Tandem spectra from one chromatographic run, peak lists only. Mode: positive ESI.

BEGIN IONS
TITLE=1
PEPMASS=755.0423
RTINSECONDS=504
755.044 100
753.495 19
753.061 12
752.576 20
747.036 14
746.522 16
737.504 10
621.438 13
563.371 18
505.333 20
447.295 21
418.292 9
389.256 11
365.139 9
302.206 15
273.186 15
244.162 9
233.175 21
186.120 11
175.133 21
117.091 25
81.029 9
END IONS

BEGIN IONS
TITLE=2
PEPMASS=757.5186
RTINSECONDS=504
757.521 100
755.543 16
755.045 13
747.526 1
746.535 2
737.494 1
621.423 2
563.382 2
505.334 2
447.296 2
389.253 2
360.252 1
331.231 2
302.207 2
273.694 2
273.187 4
244.166 2
233.174 1
215.144 3
175.132 3
117.089 3
99.078 2
END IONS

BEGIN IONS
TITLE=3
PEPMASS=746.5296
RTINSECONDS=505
744.845 62
737.493 20
679.460 19
621.420 23
563.377 36
505.333 53
447.294 54
389.259 23
331.228 27
302.711 19
302.207 34
291.219 20
273.185 60
244.166 64
233.174 39
215.146 70
186.123 54
175.133 75
117.090 100
115.073 34
99.079 40
81.030 26
END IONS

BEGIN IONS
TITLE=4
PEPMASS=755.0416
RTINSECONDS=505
755.040 100
753.055 13
752.565 17
747.033 13
737.496 14
679.456 21
621.424 26
563.374 29
505.336 27
447.294 26
389.246 31
365.133 18
331.206 13
302.206 18
273.187 15
244.162 26
233.171 15
215.146 22
186.122 22
175.133 20
117.089 55
81.029 15
END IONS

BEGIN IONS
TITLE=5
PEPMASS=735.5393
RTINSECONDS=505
733.546 29
571.478 15
570.472 21
438.289 11
425.311 14
409.270 11
292.218 11
291.214 50
262.199 39
233.176 66
204.156 33
195.148 14
175.132 100
166.128 14
157.123 18
137.105 10
117.090 60
115.074 22
108.084 29
101.097 11
99.081 21
87.041 20
END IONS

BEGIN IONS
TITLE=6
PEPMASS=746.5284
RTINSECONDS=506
744.845 51
737.492 21
679.463 50
621.414 44
563.378 41
505.336 28
447.293 65
389.254 33
331.227 31
313.198 20
302.711 23
302.213 33
273.185 84
244.166 73
233.176 47
215.147 77
186.124 78
175.132 78
157.121 40
117.090 100
99.080 53
81.029 22
END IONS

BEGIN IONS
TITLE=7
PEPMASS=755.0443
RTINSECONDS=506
755.039 100
753.499 16
752.552 17
746.530 17
679.460 20
621.425 15
563.379 30
505.330 27
447.296 39
389.252 22
365.133 25
331.217 14
302.714 18
302.208 23
273.187 56
244.169 24
233.177 14
215.141 16
175.133 19
117.088 41
115.075 17
99.082 14
END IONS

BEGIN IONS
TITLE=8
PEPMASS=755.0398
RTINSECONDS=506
755.045 100
753.504 12
753.068 13
747.545 10
737.501 12
679.463 20
621.418 20
563.376 17
505.340 19
447.288 17
389.256 13
331.224 13
302.208 13
273.188 14
244.170 12
233.174 22
215.145 12
186.124 12
175.134 21
117.090 23
99.080 13
87.041 13
END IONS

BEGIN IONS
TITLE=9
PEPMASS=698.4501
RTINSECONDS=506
698.452 100
696.546 3
696.481 22
695.973 31
695.512 6
693.889 3
675.963 4
675.444 9
665.592 4
631.409 3
493.917 3
337.094 3
321.227 4
287.183 5
233.179 3
229.141 7
203.129 9
200.121 4
152.087 3
117.081 5
87.043 18
81.029 6
END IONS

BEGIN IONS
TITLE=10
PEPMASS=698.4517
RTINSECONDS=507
698.454 100
696.478 26
695.975 25
695.553 7
694.929 3
694.500 3
689.452 3
374.253 4
341.192 3
316.713 2
316.209 4
287.186 3
258.163 3
241.195 3
229.138 5
203.129 3
203.106 3
200.122 6
117.089 3
101.058 2
87.042 21
81.029 5
END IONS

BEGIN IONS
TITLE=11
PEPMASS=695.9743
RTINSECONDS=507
695.973 100
693.989 17
693.505 20
693.407 9
692.486 12
689.133 8
675.954 18
675.452 27
675.391 10
660.598 8
650.404 8
533.337 13
417.249 12
341.188 8
291.218 8
229.141 16
203.125 34
200.119 29
141.090 10
117.091 24
101.058 9
87.043 71
END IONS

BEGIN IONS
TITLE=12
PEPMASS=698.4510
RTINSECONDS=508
698.452 100
696.516 3
696.471 22
695.975 36
695.703 3
695.549 3
675.441 7
611.443 2
591.370 4
345.208 3
259.170 2
258.159 4
235.135 3
229.141 5
215.144 3
203.125 5
200.124 3
118.094 3
117.090 3
101.096 3
87.043 36
81.028 2
END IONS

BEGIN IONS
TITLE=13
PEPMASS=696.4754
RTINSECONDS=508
696.474 100
694.534 9
693.995 14
693.531 31
693.481 28
675.916 10
590.078 8
445.278 9
361.235 8
357.280 9
355.244 7
337.237 9
337.105 11
336.223 7
299.146 10
258.169 13
240.901 8
229.142 16
157.118 7
145.085 10
135.117 9
87.041 80
END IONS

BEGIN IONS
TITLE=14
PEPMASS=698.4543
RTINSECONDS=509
698.453 100
696.540 5
696.476 22
695.973 20
695.536 12
676.447 4
675.959 5
594.412 5
561.370 4
531.312 4
525.415 4
411.268 3
386.361 3
384.320 4
358.191 4
337.109 7
229.148 6
200.120 5
145.083 6
135.084 3
117.088 5
87.042 21
END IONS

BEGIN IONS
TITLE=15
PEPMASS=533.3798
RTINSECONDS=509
533.381 100
531.359 16
530.851 4
515.376 3
507.842 3
455.256 3
423.426 4
411.349 3
401.191 3
317.164 3
282.276 12
281.302 7
274.156 5
269.204 4
260.313 3
247.096 3
199.141 4
147.099 3
147.041 5
117.091 4
83.071 4
83.046 3
END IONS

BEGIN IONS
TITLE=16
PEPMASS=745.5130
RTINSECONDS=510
745.512 81
744.000 29
743.497 62
743.194 19
742.999 94
742.500 100
737.507 13
719.489 21
621.420 22
563.378 22
496.829 15
447.298 30
389.250 22
387.238 16
244.167 18
243.162 15
215.143 23
186.122 39
175.132 18
117.090 51
115.075 15
81.029 26
END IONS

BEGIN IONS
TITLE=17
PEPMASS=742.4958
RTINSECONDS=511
742.494 100
740.518 23
740.014 21
737.490 11
719.991 12
719.500 8
679.461 9
621.405 10
505.335 11
467.306 13
447.298 18
409.767 8
389.259 13
380.748 8
325.216 9
291.217 10
233.173 29
215.145 9
157.118 10
117.090 20
87.043 15
81.028 12
END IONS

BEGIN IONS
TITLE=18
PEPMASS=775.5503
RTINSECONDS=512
773.543 20
737.486 14
693.978 11
621.424 10
563.376 17
505.336 18
429.280 11
331.212 11
302.207 11
291.218 17
273.188 25
270.712 12
244.166 17
233.175 35
215.147 34
186.123 22
184.073 22
175.133 59
157.120 11
117.090 100
101.095 24
81.030 14
END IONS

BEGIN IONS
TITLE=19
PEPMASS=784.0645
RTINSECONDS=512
784.058 100
782.560 12
782.091 13
781.582 31
781.543 15
781.463 14
780.546 13
780.495 17
750.600 26
588.534 19
505.335 16
447.295 15
389.256 20
371.245 13
302.710 17
273.188 18
260.239 24
233.176 19
186.124 12
175.133 29
117.090 41
81.030 12
END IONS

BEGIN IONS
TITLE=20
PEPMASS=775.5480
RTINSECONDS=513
679.459 13
622.428 13
563.377 17
505.335 17
447.296 22
389.255 19
331.232 23
302.206 16
291.216 22
273.189 31
244.163 35
233.172 43
215.148 23
186.123 48
184.074 28
176.134 25
175.131 63
118.096 15
117.089 100
115.073 16
99.079 13
81.029 19
END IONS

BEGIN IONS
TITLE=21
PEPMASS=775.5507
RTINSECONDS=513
775.541 12
737.509 13
679.462 15
563.375 11
505.335 14
447.293 19
389.253 29
331.213 10
302.206 22
273.187 33
244.166 40
233.174 15
215.146 61
204.159 11
186.125 32
175.131 47
159.138 9
117.090 100
115.072 19
101.095 14
99.079 21
81.029 17
END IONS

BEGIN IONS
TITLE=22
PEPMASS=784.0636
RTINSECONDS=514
784.063 100
782.091 15
781.588 21
776.063 14
775.550 17
750.592 16
738.503 14
737.501 17
622.423 15
621.418 14
588.534 16
563.380 26
505.335 23
447.290 24
389.256 19
331.232 17
302.208 17
273.191 15
260.237 16
244.165 14
175.131 24
117.089 33
END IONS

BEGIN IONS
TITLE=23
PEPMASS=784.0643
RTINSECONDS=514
784.064 100
781.586 25
780.463 12
775.558 12
737.497 17
679.446 10
621.415 20
563.376 20
505.335 18
447.291 25
389.249 18
371.240 8
331.227 9
302.704 8
273.184 19
244.163 11
233.173 11
186.123 9
175.132 12
117.090 27
115.075 8
99.081 7
END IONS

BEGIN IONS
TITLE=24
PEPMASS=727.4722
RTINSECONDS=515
727.471 100
725.846 7
725.506 36
724.993 25
563.375 4
389.246 7
287.181 4
258.162 4
244.166 7
233.172 6
215.162 5
203.128 6
195.803 6
175.133 9
166.125 14
137.108 9
117.090 26
115.075 8
108.084 11
99.077 8
87.042 27
81.030 5
END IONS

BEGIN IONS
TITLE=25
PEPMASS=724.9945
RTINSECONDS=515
724.992 100
723.484 20
723.027 15
722.519 34
721.511 18
704.484 12
417.236 10
287.185 14
233.175 32
229.139 13
203.128 13
175.131 55
166.132 11
157.119 19
137.105 13
118.093 16
117.089 51
115.075 21
108.085 27
101.095 17
99.077 34
87.042 77
END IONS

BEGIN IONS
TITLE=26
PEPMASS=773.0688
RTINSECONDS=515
737.501 18
679.461 42
621.415 33
563.378 38
505.336 36
447.290 35
389.249 26
331.212 20
302.204 31
273.185 46
244.167 80
233.172 55
215.144 54
186.122 40
175.132 92
157.121 22
157.103 26
117.090 100
115.074 41
101.095 21
99.079 20
81.030 31
END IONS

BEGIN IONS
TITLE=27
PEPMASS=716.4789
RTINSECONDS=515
716.478 7
714.528 5
714.378 7
713.967 8
712.541 9
696.564 7
696.520 6
534.490 13
365.134 6
341.197 6
337.105 6
262.253 18
261.173 6
258.163 7
233.172 10
229.140 6
200.122 16
175.132 15
145.087 15
117.089 19
87.042 100
81.030 12
END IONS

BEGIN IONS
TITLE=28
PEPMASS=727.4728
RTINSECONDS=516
727.471 100
725.497 25
724.994 25
704.969 3
313.201 3
254.181 3
233.175 10
206.139 5
203.127 3
200.122 5
195.808 3
195.148 4
186.122 3
175.132 8
166.126 4
137.103 4
117.090 13
115.074 4
108.084 3
101.094 6
99.079 6
87.042 23
END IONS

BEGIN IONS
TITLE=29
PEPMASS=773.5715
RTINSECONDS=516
737.505 24
679.456 31
621.420 30
563.374 36
505.336 59
447.289 40
389.252 45
331.213 22
302.208 24
273.188 46
244.169 44
233.175 33
215.146 56
186.126 54
175.132 61
157.104 26
117.090 100
115.075 30
101.096 28
99.079 22
87.042 22
81.030 24
END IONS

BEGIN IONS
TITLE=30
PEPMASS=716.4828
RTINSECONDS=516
649.411 7
525.348 7
483.367 10
461.280 7
342.752 9
341.200 8
319.207 7
287.182 15
262.256 8
261.169 18
258.159 9
229.142 14
213.122 9
203.126 18
200.123 20
186.123 13
145.088 11
117.089 20
99.079 14
88.044 9
87.043 100
81.029 12
END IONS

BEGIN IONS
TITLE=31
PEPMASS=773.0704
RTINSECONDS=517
737.498 20
679.456 37
621.419 38
563.381 32
505.334 56
447.294 49
389.248 39
331.222 31
302.208 32
291.219 27
273.186 56
244.166 60
233.173 43
215.146 52
186.124 54
175.132 74
157.105 23
117.090 100
115.074 33
101.096 27
99.080 39
81.029 24
END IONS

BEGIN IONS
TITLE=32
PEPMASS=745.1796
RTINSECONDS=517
745.180 100
743.528 24
743.187 16
742.502 10
741.477 5
737.508 8
680.453 6
679.469 5
621.418 8
525.347 6
496.841 5
496.325 10
467.316 5
389.251 6
337.102 8
325.224 6
247.829 8
233.174 5
215.144 5
175.130 7
117.088 7
101.097 5
END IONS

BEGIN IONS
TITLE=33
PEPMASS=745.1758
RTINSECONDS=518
745.179 100
743.521 27
743.195 17
742.512 5
737.511 7
679.467 4
621.423 5
563.383 7
525.856 4
525.349 7
496.332 8
467.306 6
447.289 4
389.249 6
363.911 4
325.216 6
247.833 4
233.170 5
175.134 8
159.137 4
117.089 6
99.081 7
END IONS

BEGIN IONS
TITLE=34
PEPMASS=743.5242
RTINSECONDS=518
743.529 100
741.493 45
737.523 96
679.458 62
621.412 61
554.370 38
525.361 68
505.332 74
496.324 38
467.307 44
447.288 89
438.298 71
409.261 43
389.253 57
364.247 55
306.274 43
305.873 44
215.143 53
186.123 38
175.131 60
117.090 63
115.072 43
END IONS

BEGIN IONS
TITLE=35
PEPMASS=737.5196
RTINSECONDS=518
735.501 58
735.460 75
679.461 79
563.373 66
505.334 100
467.305 60
447.293 81
438.285 53
389.248 49
325.219 57
302.207 45
273.190 70
247.832 67
233.172 83
215.144 72
186.124 48
175.131 91
157.123 55
117.090 78
99.079 79
87.043 63
81.028 54
END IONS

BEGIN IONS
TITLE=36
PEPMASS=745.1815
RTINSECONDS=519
745.178 100
743.530 20
743.201 12
742.559 5
742.496 6
741.491 4
738.504 5
737.506 6
679.466 6
563.375 6
505.332 6
467.815 4
467.314 5
447.290 8
389.252 6
273.183 5
233.176 8
186.124 8
175.132 7
157.124 4
117.090 15
99.078 8
END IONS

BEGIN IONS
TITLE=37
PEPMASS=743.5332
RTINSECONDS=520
743.529 100
741.534 22
738.517 25
737.513 30
679.471 35
621.418 33
563.376 38
525.351 29
505.337 40
496.830 23
496.333 24
467.312 29
447.295 38
438.290 31
305.868 23
267.174 23
247.831 24
175.133 24
117.090 59
115.075 27
99.079 32
87.042 32
END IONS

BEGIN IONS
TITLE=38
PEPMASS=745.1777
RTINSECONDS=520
745.178 100
743.527 25
743.194 14
737.508 6
679.459 7
621.419 7
525.358 5
467.803 4
467.310 6
447.288 6
409.268 5
383.259 7
363.915 6
344.902 5
305.870 5
267.177 7
233.173 9
186.124 7
175.133 10
117.089 10
99.080 5
87.042 6
END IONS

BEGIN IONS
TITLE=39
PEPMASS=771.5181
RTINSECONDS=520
771.515 100
769.536 27
769.035 24
748.519 11
737.495 10
679.462 14
621.423 12
564.384 7
563.373 8
447.292 8
387.237 7
273.184 9
244.167 9
214.135 7
203.128 8
186.124 7
185.121 14
175.132 22
117.089 35
115.074 18
101.093 13
87.042 12
END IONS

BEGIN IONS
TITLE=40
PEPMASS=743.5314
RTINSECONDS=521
743.535 100
738.503 37
737.848 26
737.501 47
679.462 61
621.419 40
563.374 51
525.851 26
505.332 50
496.835 24
496.331 47
467.309 31
447.296 27
438.286 26
409.266 29
364.251 29
215.145 34
175.130 39
117.090 49
115.075 24
108.085 33
87.043 26
END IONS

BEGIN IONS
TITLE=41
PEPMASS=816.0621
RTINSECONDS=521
816.064 100
814.504 5
814.097 10
813.579 15
813.091 18
795.542 6
737.494 5
563.375 6
525.339 5
471.344 5
447.297 6
389.264 6
337.110 5
273.186 8
244.162 5
233.177 5
186.120 7
175.132 7
137.103 4
117.089 15
99.078 7
81.029 5
END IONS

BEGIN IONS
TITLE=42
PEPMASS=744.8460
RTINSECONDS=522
744.845 100
743.197 17
742.571 5
738.518 7
737.504 11
679.458 10
525.354 12
505.344 7
496.332 9
467.309 7
447.290 6
325.195 10
305.870 5
286.860 5
247.832 5
244.163 5
233.176 8
175.134 5
157.121 5
117.089 16
115.079 8
99.081 5
END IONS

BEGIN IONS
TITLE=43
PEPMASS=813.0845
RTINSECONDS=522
813.087 100
811.564 20
810.487 16
809.462 21
737.502 21
621.429 15
505.333 15
497.336 25
476.353 15
447.295 21
438.281 16
409.268 16
337.107 18
331.208 15
244.167 25
233.172 19
215.144 20
186.126 28
175.132 36
157.121 19
117.090 44
99.078 17
END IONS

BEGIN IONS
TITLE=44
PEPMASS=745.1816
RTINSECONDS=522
745.178 100
743.526 18
743.192 15
742.520 5
738.514 5
737.507 7
679.454 7
621.419 6
612.414 5
525.352 9
496.829 5
447.292 5
438.288 5
409.266 6
389.255 5
331.218 5
233.173 6
175.129 5
117.090 6
99.080 6
87.042 9
81.029 5
END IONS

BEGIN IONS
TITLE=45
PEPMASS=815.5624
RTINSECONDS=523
815.564 100
814.034 2
813.588 23
813.083 22
737.506 2
727.433 2
679.465 3
505.340 3
496.332 2
389.252 2
355.030 2
331.227 3
302.206 2
244.167 3
233.177 4
215.146 2
175.131 5
157.124 2
117.090 7
115.074 2
99.080 2
87.042 2
END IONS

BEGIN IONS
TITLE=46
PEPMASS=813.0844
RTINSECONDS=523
813.087 100
811.109 15
810.607 15
809.577 12
795.546 16
679.455 16
621.423 39
563.377 31
506.346 11
505.334 13
497.319 12
447.297 16
438.793 11
389.244 21
331.226 15
302.210 18
273.186 19
233.175 20
215.142 13
186.121 16
175.132 28
117.090 54
END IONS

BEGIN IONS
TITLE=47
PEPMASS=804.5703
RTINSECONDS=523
795.540 16
737.501 21
679.465 17
621.423 17
563.374 19
505.335 23
447.292 18
389.257 17
355.031 46
331.226 28
313.198 20
302.209 22
291.219 20
273.188 23
263.017 17
244.166 39
233.172 33
215.144 45
186.123 32
175.132 62
118.094 16
117.089 100
END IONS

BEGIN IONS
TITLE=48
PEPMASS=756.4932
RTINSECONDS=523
756.495 100
754.519 30
754.452 3
754.016 37
753.527 3
733.485 5
441.297 4
429.273 4
365.132 4
339.117 4
338.109 13
337.105 75
261.168 4
233.175 3
229.144 6
203.128 6
200.124 7
117.090 6
115.073 3
99.079 3
87.042 18
81.031 3
END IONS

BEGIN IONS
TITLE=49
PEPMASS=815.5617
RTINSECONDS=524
815.562 100
813.586 18
813.084 21
812.607 1
679.454 2
621.423 2
563.377 2
505.336 3
447.299 1
355.031 1
331.211 2
302.206 2
291.217 1
273.187 3
244.167 2
233.177 2
215.143 3
186.123 2
175.132 5
117.090 5
99.079 1
87.044 1
END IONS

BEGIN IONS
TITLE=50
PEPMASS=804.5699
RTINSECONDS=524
795.536 15
679.462 22
621.412 24
563.377 24
447.296 26
389.259 19
355.027 34
331.228 28
302.206 26
291.214 17
273.188 49
244.166 39
233.175 47
215.144 55
186.123 46
175.132 71
157.121 36
117.090 100
115.074 16
99.079 21
87.043 15
81.030 23
END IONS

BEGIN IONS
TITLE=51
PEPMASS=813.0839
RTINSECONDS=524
813.086 100
811.110 9
810.602 17
795.546 11
737.499 13
679.453 32
621.420 22
563.379 16
561.367 10
505.334 19
447.293 20
389.248 15
331.222 11
273.187 10
244.165 15
233.169 15
215.145 11
175.131 16
117.089 40
99.079 10
87.042 9
81.029 13
END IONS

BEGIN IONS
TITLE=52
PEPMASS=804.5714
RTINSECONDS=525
737.505 16
621.415 23
563.375 21
505.334 25
447.293 29
389.255 19
331.226 25
302.207 39
291.216 17
273.188 57
244.165 56
233.175 60
215.144 67
186.123 58
175.132 63
157.120 16
117.090 100
115.074 25
101.095 29
99.079 34
87.043 20
81.030 19
END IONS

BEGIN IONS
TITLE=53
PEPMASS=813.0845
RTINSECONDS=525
813.086 100
811.110 11
810.604 17
805.068 14
804.569 10
795.547 9
737.499 20
679.456 27
621.414 22
564.377 10
563.375 22
506.336 9
505.334 22
448.301 9
447.294 24
389.252 17
273.189 11
244.166 9
175.131 22
157.123 12
117.090 36
99.079 9
END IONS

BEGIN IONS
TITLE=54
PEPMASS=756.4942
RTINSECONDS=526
756.491 100
754.518 24
754.170 2
754.018 39
753.565 3
734.493 2
733.993 5
733.491 8
710.986 2
515.326 2
441.295 4
417.243 3
338.109 13
337.105 74
261.168 3
233.177 3
229.143 4
204.129 2
203.125 4
200.118 4
87.043 24
81.029 3
END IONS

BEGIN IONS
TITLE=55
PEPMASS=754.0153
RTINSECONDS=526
754.013 42
752.038 13
751.533 13
734.006 6
733.486 6
649.414 5
621.416 4
441.295 5
435.304 4
417.249 4
355.243 4
338.106 14
337.104 100
233.181 7
229.143 7
215.148 4
145.088 5
117.091 5
101.102 5
99.081 5
87.042 57
81.030 5
END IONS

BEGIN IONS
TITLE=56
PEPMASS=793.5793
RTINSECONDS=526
791.574 12
541.397 14
349.259 14
320.237 11
309.232 12
291.719 12
291.216 41
271.201 12
262.195 49
233.174 91
204.152 28
195.147 11
176.137 14
175.132 100
166.127 15
157.121 21
117.090 93
115.074 24
108.085 25
101.095 48
99.079 25
87.042 27
END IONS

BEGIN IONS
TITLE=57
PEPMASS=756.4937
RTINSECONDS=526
756.495 100
754.518 26
754.017 40
753.491 3
734.486 3
733.998 4
733.489 4
417.249 3
365.139 3
338.108 7
337.103 38
261.167 2
258.160 2
229.143 3
204.132 4
203.126 3
200.121 5
186.122 3
157.119 2
117.093 3
99.078 3
87.042 23
END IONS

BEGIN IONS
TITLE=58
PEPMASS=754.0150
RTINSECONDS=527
754.012 34
752.047 9
751.534 25
750.516 5
734.488 7
733.983 13
733.494 11
698.256 4
679.458 4
417.234 5
365.132 9
338.111 9
337.103 100
229.147 5
215.142 4
203.126 5
175.134 4
145.086 7
117.091 14
101.091 5
87.043 47
81.029 9
END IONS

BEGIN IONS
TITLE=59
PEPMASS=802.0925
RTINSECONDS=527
795.541 23
737.503 34
679.461 43
621.418 50
563.381 47
505.333 34
447.298 36
389.254 53
331.227 23
302.207 50
291.218 22
273.187 69
244.166 79
233.174 58
215.144 73
186.124 63
175.132 74
117.091 100
115.074 53
101.095 36
99.080 45
87.042 22
END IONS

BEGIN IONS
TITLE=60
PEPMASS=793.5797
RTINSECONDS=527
465.350 12
425.313 12
349.258 20
320.237 14
291.717 12
291.215 32
262.195 46
233.173 82
231.159 14
224.170 13
204.154 53
195.151 13
175.133 100
166.129 23
157.122 18
137.106 22
117.090 88
115.074 26
108.084 22
101.095 29
99.080 30
87.042 29
END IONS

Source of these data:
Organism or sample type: Homo sapiens
Acquired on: maXis
Preparation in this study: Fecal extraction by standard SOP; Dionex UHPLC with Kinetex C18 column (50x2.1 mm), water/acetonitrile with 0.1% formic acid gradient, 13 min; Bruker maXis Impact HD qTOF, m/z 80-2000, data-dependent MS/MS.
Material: feces
Study: Danone fermentation study
Keywords: fecal, fermentation, fermented foods
